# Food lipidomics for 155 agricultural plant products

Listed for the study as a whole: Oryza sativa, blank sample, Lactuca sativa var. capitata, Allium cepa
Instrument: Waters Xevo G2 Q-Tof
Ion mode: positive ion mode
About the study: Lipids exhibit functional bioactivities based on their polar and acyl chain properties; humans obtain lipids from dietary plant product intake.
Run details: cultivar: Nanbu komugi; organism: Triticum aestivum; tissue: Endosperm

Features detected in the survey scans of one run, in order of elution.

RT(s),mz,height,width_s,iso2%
791,288.182,6.8e2,14,-
791,257.141,6.5e2,3,-
792,241.142,7.6e2,4,-
792,195.136,6.6e2,5,-
793,228.204,9.4e2,4,-
793,156.112,6.4e2,5,-
794,211.097,9.4e2,15,-
794,245.143,8.9e2,4,-
794,300.184,7.5e2,3,-
794,195.123,9.5e2,3,-
794,139.075,7.3e2,11,-
795,271.151,1.4e3,2,-
795,171.149,1.2e3,4,-
795,119.093,7.5e2,8,-
795,239.132,7.4e2,6,-
795,167.108,6.9e2,6,-
795,101.060,6.2e2,11,-
796,260.153,1.1e3,3,-
796,185.120,1.1e3,10,-
796,151.097,6.3e2,5,-
797,262.169,7.6e2,5,-
797,153.091,6.5e2,7,-
797,195.131,1.1e3,3,-
797,246.171,8.3e2,10,-
798,141.091,8.1e2,17,-
798,167.112,6.2e2,5,-
798,187.096,6.0e2,13,-
798,121.101,6.0e2,3,-
798,103.956,1.7e3,27,-
798,302.194,8.7e2,3,-
798,274.164,7.9e2,5,-
799,255.160,1.2e3,8,-
799,239.126,7.3e2,3,-
799,276.181,6.8e2,3,-
799,137.096,1.1e3,3,-
799,262.164,8.3e2,5,-
800,213.151,6.2e2,4,-
800,183.101,1.8e3,15,-
800,171.103,1.0e3,12,-
800,139.052,9.4e2,8,-
